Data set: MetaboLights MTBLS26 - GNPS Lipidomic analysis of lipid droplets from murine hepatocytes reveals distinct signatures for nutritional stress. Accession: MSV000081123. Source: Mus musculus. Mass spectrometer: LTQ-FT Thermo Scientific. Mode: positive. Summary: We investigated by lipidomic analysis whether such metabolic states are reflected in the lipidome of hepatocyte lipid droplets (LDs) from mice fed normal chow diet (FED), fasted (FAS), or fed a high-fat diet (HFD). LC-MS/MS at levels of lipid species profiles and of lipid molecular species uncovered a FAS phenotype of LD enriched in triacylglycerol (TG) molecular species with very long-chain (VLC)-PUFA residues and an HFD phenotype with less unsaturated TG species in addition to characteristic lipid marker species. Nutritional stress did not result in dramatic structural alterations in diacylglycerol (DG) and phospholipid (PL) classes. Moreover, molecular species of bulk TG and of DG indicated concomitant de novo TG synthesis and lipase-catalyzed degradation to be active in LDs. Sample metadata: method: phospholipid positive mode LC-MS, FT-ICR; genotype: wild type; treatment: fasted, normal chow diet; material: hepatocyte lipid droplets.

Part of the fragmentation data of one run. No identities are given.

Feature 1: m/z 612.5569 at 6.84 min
167.1419 3
221.0463 3
227.1418 3
267.1389 7
269.0085 4
280.9914 6
282.0424 3
283.2007 14
296.9457 5
311.2263 3
313.3156 61
315.2285 4
325.0480 3
339.2976 54
341.2249 22
355.1130 53
356.1169 54
357.1493 100
385.0942 5
425.3167 3
451.3196 4
463.3582 6
495.1298 4
509.3091 3
510.9522 3
544.2789 12
552.4527 6
554.2472 8
566.2612 4
577.4247 48
583.7245 8
591.2805 7
594.1396 9
594.6965 23
595.3846 87
602.9506 3

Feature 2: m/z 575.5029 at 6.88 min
135.0733 31
137.1708 9
145.0524 7
147.1808 10
149.1487 45
151.0941 13
160.9541 7
163.1193 23
171.1748 13
175.1339 27
175.9590 5
177.0406 15
190.9571 6
213.2268 6
219.1211 30
221.0460 15
237.2115 52
239.1799 16
245.1644 17
247.1901 7
263.2605 61
283.3209 6
301.1906 20
311.3819 28
313.2149 92
319.2976 100
339.2760 82
477.0429 5
489.9213 6
501.4618 37
516.6977 9
517.3600 9
529.0025 6
540.2015 13
557.5108 45
558.4301 14

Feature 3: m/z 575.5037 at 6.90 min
135.0322 17
137.0645 16
147.1442 20
149.0822 19
159.1775 10
161.1723 15
163.1167 32
172.9694 17
175.1340 38
189.1689 16
227.2185 10
235.1832 11
237.2238 58
239.1360 26
245.1718 34
263.2555 66
265.3027 74
299.2275 10
301.2493 15
311.3214 24
313.3305 92
319.2133 100
321.3499 11
337.3306 13
339.2790 87
483.4597 11
501.4973 48
507.2679 10
516.1978 10
517.1410 12
530.4633 11
531.2168 14
556.9378 21
557.5454 30
558.2156 19
566.1808 12

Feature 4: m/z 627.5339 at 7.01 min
187.1747 1
201.1784 1
203.1810 4
215.1831 1
243.1254 1
264.2648 15
265.2672 10
269.2716 5
340.3702 2
341.2416 100
371.3257 2
395.3227 2
446.3472 6
447.3451 4
464.5060 1
465.3356 5
466.4953 7
595.3737 1
597.5090 1
609.5025 4

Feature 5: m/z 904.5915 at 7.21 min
287.0005 83
288.0884 25
441.3636 5
485.2727 6
599.4603 84
601.4590 30
603.5609 55
604.6467 15
605.5455 6
660.0779 27
706.5092 26
719.5936 12
742.4546 6
784.6725 14
786.5455 5
817.4653 79
828.6364 6
830.0916 26
846.3636 6
850.1880 15
860.2056 19
886.4341 100
887.5728 32

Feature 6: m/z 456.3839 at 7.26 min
177.1788 3
212.9962 13
233.1382 6
269.1414 29
325.1473 76
325.8020 9
326.6653 100
340.3131 3
349.2712 2
381.2065 74
383.1915 21
388.3757 1
397.2124 2
398.0930 20
438.5002 5

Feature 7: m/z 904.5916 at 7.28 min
286.9273 78
287.6857 10
288.2222 13
304.8182 4
446.4500 21
483.1289 12
599.5465 100
603.4295 63
604.5751 94
620.3632 17
629.5455 5
719.5253 60
761.5807 11
817.4546 4
845.5995 11
846.4581 17
858.6774 11
883.9567 15
886.5370 60
887.4546 5

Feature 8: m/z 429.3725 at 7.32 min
137.0265 3
149.1224 4
163.1378 14
165.0214 72
173.0132 9
175.0308 7
177.0488 3
179.1600 3
187.1046 2
189.1474 3
191.0996 4
201.0627 5
203.1921 2
205.0832 18
215.1818 3
217.1529 2
219.0494 7
233.1804 3
243.1181 2
247.1099 2
275.0960 2
289.2723 2
303.1909 3
331.2330 3
340.9640 100
342.0815 2
345.3477 2
355.1344 3
358.0059 2
358.8632 10
371.2220 2
373.1792 2
383.2510 2
393.3710 3
401.3545 11
411.2824 23

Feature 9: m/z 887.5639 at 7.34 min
273.0909 2
341.2191 5
444.1814 8
485.2242 5
511.4546 2
576.4070 6
587.0085 12
605.2589 10
626.3173 5
627.5466 15
659.5455 2
703.0389 5
723.0499 4
780.9091 3
828.7273 2
829.6185 100
841.1818 2
866.5086 6
868.1818 3
869.1080 22
869.7273 2

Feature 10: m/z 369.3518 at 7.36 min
94.9616 15
109.1042 17
121.0013 15
123.0739 9
133.0309 10
135.0177 57
147.0325 56
149.0502 33
161.0418 63
163.1778 22
165.0915 9
175.1216 37
179.0412 10
189.0575 44
191.1338 10
201.0449 13
203.1988 43
205.1409 9
215.1118 46
217.1352 24
219.1991 25
229.0971 26
233.1730 61
243.1343 100
245.2343 15
247.2363 17
257.1409 51
259.1527 44
271.1628 13
273.2037 27
281.0061 16
285.2508 16
287.2818 51
299.3145 12
313.2876 18
327.0753 24

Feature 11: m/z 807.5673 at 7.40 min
184.1763 22
424.4077 13
436.9091 2
453.1818 3
457.4022 7
552.1465 7
634.4887 6
645.1442 6
651.3159 20
652.3636 3
662.5455 3
663.4928 6
666.4871 11
681.2231 7
707.4546 4
715.4962 6
719.8182 3
721.5879 5
739.2575 16
745.8182 3
764.3108 7
773.2418 26
773.7454 32
789.4314 100
790.4142 11

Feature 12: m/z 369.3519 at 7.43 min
94.9540 15
108.9556 14
121.1159 13
123.0610 11
133.0660 10
135.0163 64
147.0285 53
149.0204 43
161.0451 64
163.0205 17
175.0251 42
177.1686 10
179.0740 11
187.1446 11
189.1617 35
201.1943 19
203.0942 52
205.2070 15
215.1986 42
217.1177 22
219.0917 28
229.1102 43
233.1464 53
243.1161 100
245.0928 14
247.1855 21
257.1250 52
259.1397 54
261.2963 10
271.1490 12
273.1843 33
281.0793 13
285.1815 16
287.2173 56
313.2487 18
327.1881 18

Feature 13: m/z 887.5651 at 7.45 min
282.9589 9
339.8114 18
341.2925 21
503.3636 4
508.9834 17
585.4106 10
602.5135 11
603.7273 5
627.4922 73
654.7697 9
727.3262 10
728.5905 10
743.4546 4
751.4072 10
789.7273 5
829.6979 100
868.3633 18
869.3256 19

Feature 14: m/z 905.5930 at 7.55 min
283.1857 18
286.9901 74
437.4546 4
441.0496 7
564.1818 4
577.7176 13
599.4955 7
600.6367 100
603.3534 23
604.8677 10
605.5697 29
631.3233 13
631.8536 9
645.5107 54
649.5455 3
693.2200 12
787.5894 6
818.6021 42
846.3636 4
887.3325 18
887.8582 10

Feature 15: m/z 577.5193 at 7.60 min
135.0733 12
137.1059 4
144.9993 2
149.1067 14
151.0824 9
153.0728 3
163.1131 7
165.1350 7
167.0773 2
177.1822 5
191.1743 4
205.2302 2
221.1279 8
237.1814 2
239.0850 27
247.2347 33
257.3176 2
264.1718 2
265.1638 100
267.2413 2
281.0923 2
303.1426 7
311.2588 1
313.3278 32
321.2805 22
323.1677 2
337.3778 2
339.3127 2
352.2167 6
353.2215 6
355.0769 6
503.5938 16
521.3442 3
532.4408 2
559.3422 17
560.2794 8

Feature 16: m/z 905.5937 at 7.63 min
252.0909 5
255.3219 15
283.1623 33
286.9658 100
288.0423 15
289.1818 6
313.0005 17
519.0909 6
553.1403 11
577.4512 30
600.5102 79
603.6301 17
604.5563 48
605.5610 36
631.6221 44
643.5992 12
645.4089 64
648.9091 6
663.6364 5
668.5803 15
712.9463 13
769.3137 10
779.7641 11
818.7408 29
836.8636 28
837.8597 11
845.5348 38
874.1365 9
875.6816 14
887.7134 87
888.5458 24

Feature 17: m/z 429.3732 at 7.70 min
109.1101 2
114.9872 1
137.0472 5
149.0893 4
163.1119 18
164.9920 100
172.9457 11
175.1119 8
177.0061 5
179.1265 3
189.1073 2
190.9864 10
201.1356 5
203.2441 4
205.0663 24
215.1924 2
219.0189 11
229.0910 2
233.1642 6
247.1433 3
261.2178 3
275.1724 1
289.2746 3
303.2675 5
317.2806 3
331.2145 3
340.9756 84
342.1063 1
345.2972 2
359.2842 4
371.2183 3
373.3281 5
383.3560 2
393.2696 2
401.2940 18
411.2577 25

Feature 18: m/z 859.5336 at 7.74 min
243.1818 4
283.0535 46
284.0000 4
341.2659 7
526.3181 9
542.3636 4
573.5455 3
599.5022 7
633.4913 8
636.7273 4
653.5822 8
655.1818 4
674.5696 56
723.5455 4
729.0909 3
746.6364 3
758.4546 3
761.9091 4
772.2816 29
790.8126 13
799.6672 26
813.5019 6
816.4577 18
822.3510 17
823.5282 18
840.5599 85
841.5230 100
842.5029 14

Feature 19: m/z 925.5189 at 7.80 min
227.2286 55
299.1271 15
304.8951 28
337.3130 19
343.2549 100
409.2727 6
451.0909 5
469.4546 6
567.4971 13
571.6364 5
593.4545 6
603.7273 6
606.2181 17
627.6050 16
665.0000 5
665.5430 24
669.4170 15
683.4974 13
711.5834 17
763.4058 15
781.8182 6
807.6719 15
824.6364 5
837.1818 7
838.1465 17
857.3326 32
865.5455 7
893.0758 35
906.3135 12
906.8545 14
907.6379 37

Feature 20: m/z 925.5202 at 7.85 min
227.2304 52
253.1311 11
262.9431 16
269.0909 5
299.1268 15
331.2727 5
341.2163 14
343.3031 100
439.3636 5
479.1362 16
547.2189 13
565.0909 5
593.3235 11
602.9091 5
639.4545 5
651.3575 24
665.3636 5
672.3307 13
717.4954 12
741.0000 6
809.5880 12
838.4999 16
857.5455 6
880.5455 7
902.1358 15
907.4966 26
916.4025 20

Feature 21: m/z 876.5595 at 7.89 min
313.2254 3
341.3636 2
452.1444 3
573.4061 6
574.4067 4
575.5226 25
576.4445 56
577.5449 58
578.5967 37
601.6276 26
602.4356 73
603.4103 28
604.5372 8
649.2321 3
663.4946 4
674.2289 5
688.5455 2
716.3636 2
747.6951 4
758.4080 3
787.5633 27
788.5423 12
789.5350 9
808.4963 28
814.0383 5
815.3636 2
816.4575 6
818.6253 7
829.5936 3
830.7273 2
833.5857 4
840.4977 4
842.4103 10
856.8182 2
857.7158 11
858.7033 100

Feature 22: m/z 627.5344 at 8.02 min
156.9742 1
171.1482 1
200.2196 1
201.1295 1
203.0958 3
264.2171 42
265.2438 9
269.1855 6
339.2910 6
340.2855 6
341.2646 100
343.3420 1
395.3586 1
446.3075 18
447.2617 5
448.3893 3
449.5003 1
464.3064 6
465.3729 3

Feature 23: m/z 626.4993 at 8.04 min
171.1292 1
200.1673 2
203.1949 2
252.2973 1
264.2418 100
269.1768 3
282.3513 1
339.2158 52
340.2544 11
341.3007 4
434.3550 2
444.3537 1
446.2334 39
448.4190 10
464.3388 14
465.3597 3
608.4357 1

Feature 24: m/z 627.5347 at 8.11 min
171.1169 1
185.0914 1
203.0869 3
264.2053 43
265.2467 9
269.1704 6
339.2313 5
340.2494 6
341.2634 100
343.3711 2
395.3583 1
446.2845 17
447.3004 5
448.4069 3
449.5175 1
464.3592 5
465.3493 2

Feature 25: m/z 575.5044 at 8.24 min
133.1058 13
134.9537 26
137.1340 10
145.0809 11
147.0604 16
149.0907 27
159.1535 9
161.1871 25
163.1013 24
165.0970 7
171.1115 8
173.1559 8
175.0939 25
177.1620 15
179.1778 9
181.2333 8
189.2089 13
191.1952 9
219.2518 16
221.2065 11
237.2400 29
239.1467 25
245.1966 51
249.2136 12
263.2279 81
265.2487 20
301.3056 19
313.3133 40
319.2858 100
321.3192 7
335.2616 7
337.2837 10
339.3266 30
501.4479 40
519.0606 7
557.3417 14

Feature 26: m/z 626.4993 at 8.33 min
200.1456 2
247.1555 1
252.2670 1
264.2129 100
265.2282 1
269.1406 3
339.2479 45
340.2389 8
341.2455 3
434.3976 2
444.2717 1
446.2846 40
448.4203 10
464.3548 15
465.4294 2

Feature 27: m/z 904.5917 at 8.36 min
243.1359 3
248.3139 4
268.9495 3
286.9377 76
287.8865 8
305.1818 1
341.2288 4
576.1818 1
577.5956 4
590.8182 1
599.5647 100
604.6003 21
630.5828 3
719.5201 4
745.1782 5
757.6364 1
762.7273 1
796.6796 3
817.4388 12
843.0909 1
845.3636 1
846.5750 9
856.6364 1
858.6364 1
859.1734 8
861.2728 1
886.4546 2
887.7632 3

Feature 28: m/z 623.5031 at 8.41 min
145.0746 8
155.0992 7
157.0963 23
159.0916 16
161.1554 10
165.1248 13
167.1060 9
169.1690 15
171.1261 15
173.1850 10
179.0355 6
181.0611 12
183.0165 16
185.1226 18
187.1604 10
195.1274 13
197.1270 13
199.1352 14
201.1507 11
209.1776 11
211.1409 17
213.1541 8
221.1771 7
223.1868 9
225.1407 8
233.2652 7
239.1984 15
241.2464 8
269.2570 8
297.3052 8
311.2138 8
313.2091 100
337.3106 61
339.2440 12
367.1515 17
604.6186 7

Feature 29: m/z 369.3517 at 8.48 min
94.9495 12
106.9782 9
108.9647 17
118.9811 9
121.0876 12
123.0874 11
133.0757 14
135.0106 51
147.0140 55
149.0192 35
161.0502 60
163.0290 17
175.0536 35
179.0760 11
187.0784 12
189.0661 40
201.1575 17
203.1088 46
205.1302 18
215.0684 43
217.1048 19
219.1900 22
229.1065 34
233.0930 49
243.1510 100
245.1493 12
247.1480 19
257.1705 57
259.1599 48
261.1718 8
271.1623 10
273.1706 33
285.1631 14
287.1324 51
299.2724 10
313.2260 16

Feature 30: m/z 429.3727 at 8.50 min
108.9616 1
137.0301 5
149.0174 6
162.9801 16
165.0029 100
173.0852 2
175.0539 7
176.9857 5
179.0378 4
187.1074 2
189.1573 3
191.0141 8
201.1328 4
203.0603 3
205.0595 21
215.1009 3
219.0374 8
229.1263 1
233.0581 5
243.2761 1
247.1595 2
261.1964 2
275.2582 3
289.1506 3
303.1667 3
317.1817 3
331.2757 2
340.9451 15
345.2319 2
359.3264 3
371.2636 1
373.2170 3
383.3584 1
385.3379 2
401.2704 17
411.2969 16

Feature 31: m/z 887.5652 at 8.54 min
228.0891 23
256.1818 5
287.2159 15
309.2727 6
341.1399 16
353.0909 5
485.2119 77
509.1443 79
533.2250 14
603.4534 21
627.4747 100
713.6927 15
788.4546 6
799.6761 13
800.5825 13
841.4084 13
868.4634 25
869.3621 38

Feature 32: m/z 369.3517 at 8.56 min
94.9552 16
104.9418 9
107.0612 9
108.9986 15
118.9708 9
121.0049 14
123.0032 11
133.0495 12
135.0247 55
147.0214 55
149.0465 37
161.0567 66
163.0457 18
165.0452 10
175.0327 39
179.0468 10
187.1818 13
189.0651 49
201.0512 20
203.1072 51
205.2184 14
215.0860 37
217.1279 26
219.0869 25
229.0974 34
233.1358 46
243.1416 100
245.1111 15
247.1638 20
257.1453 51
259.1549 48
271.2386 10
273.1870 32
285.2741 16
287.2132 48
313.2050 16

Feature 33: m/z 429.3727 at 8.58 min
109.0030 2
136.9890 4
149.0121 5
163.0176 16
164.9881 100
172.9773 2
175.0205 6
177.0879 6
179.0147 4
187.0171 2
189.0240 3
191.0277 8
201.0556 4
203.0529 3
205.0415 22
215.0944 3
217.1853 1
219.0514 10
229.1609 2
233.1351 4
247.1674 1
261.1472 2
275.2017 2
289.1272 3
303.1781 3
317.1562 2
331.1666 2
340.9958 17
345.2426 2
359.2109 3
373.2346 3
383.4083 2
385.4054 1
387.4054 1
401.2640 16
411.2888 16

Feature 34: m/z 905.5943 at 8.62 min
255.2301 4
268.9642 5
283.1837 13
286.9916 100
289.0192 13
313.3636 2
415.0909 2
461.3198 8
463.4116 6
481.3167 3
569.2665 6
575.4988 10
577.3582 8
599.4526 18
600.4817 61
603.2282 8
604.5455 2
605.6390 8
623.5485 3
625.4956 14
640.7712 4
641.8182 2
645.5116 52
720.4098 6
785.3897 5
789.6817 4
800.3209 5
802.9608 5
830.4546 2
837.5084 4
842.2217 5
845.4532 8
848.4134 4
860.5901 3
873.4546 2
887.2728 2

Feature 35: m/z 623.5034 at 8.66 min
143.1281 8
144.9673 8
147.1223 7
153.0570 9
155.0883 9
157.0976 11
158.9842 13
161.1436 7
165.1086 10
169.0919 15
171.0730 19
173.0323 13
181.0314 16
183.0152 19
185.0382 16
187.0759 9
195.1056 8
197.1320 10
199.0961 11
201.1285 11
209.0857 10
211.0993 9
213.1790 12
221.1672 8
223.1184 12
225.1326 10
237.0954 10
239.1535 16
269.2552 6
293.1875 7
311.2103 7
313.1944 100
337.2301 53
339.3397 8
367.3009 10
605.3895 9

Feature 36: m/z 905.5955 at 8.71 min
219.0909 1
283.0479 27
286.9874 100
288.0917 7
288.9492 7
307.1818 1
577.2728 2
579.6364 2
580.4545 2
599.5522 21
600.4526 49
603.4528 3
604.5930 4
605.6671 9
623.7744 8
625.3094 8
631.5031 14
633.9489 3
641.6811 3
645.4947 50
777.4036 5
785.9091 1
789.6364 2
821.4546 1
837.4628 7
846.6364 1
858.7273 2
860.3604 6
867.4955 4
869.4061 8
887.5674 23

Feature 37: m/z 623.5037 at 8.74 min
141.0338 8
143.0775 9
144.9622 9
152.9918 9
155.1046 12
157.0459 16
159.0477 14
161.0297 8
165.0198 10
167.1111 8
169.0935 18
171.1285 20
173.1055 13
181.0002 16
183.1400 14
185.1760 15
187.1534 10
195.1039 10
197.1670 13
199.1067 12
201.1701 10
209.1291 8
211.1008 11
213.1564 14
221.0903 8
223.2303 14
225.2033 10
237.0264 8
239.0835 13
251.2165 9
269.1429 8
297.2109 8
311.2621 9
313.1834 100
337.1928 59
367.2245 18

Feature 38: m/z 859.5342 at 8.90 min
265.0909 4
283.0340 100
380.4060 13
487.0501 12
506.7805 12
509.2513 25
516.4112 9
525.4118 15
674.5083 12
688.5869 11
696.5043 10
715.5847 12
735.4146 16
743.6364 5
746.1357 8
770.4199 15
784.8557 11
791.6339 21
799.5015 13
800.3636 5
816.4130 9
840.3953 28
841.5161 37

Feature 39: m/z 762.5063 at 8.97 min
371.4546 5
437.4046 9
456.4546 4
505.1818 6
550.3636 6
621.4713 100
664.5825 10
719.4404 85
744.2728 4

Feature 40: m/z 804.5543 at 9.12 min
184.1035 100
337.2224 3
413.2727 1
494.4520 4
519.3636 1
526.2246 3
551.0410 3
552.2344 4
566.4545 1
621.6897 3
649.4797 17
663.4651 13
681.6364 1
761.4073 3
786.7286 4
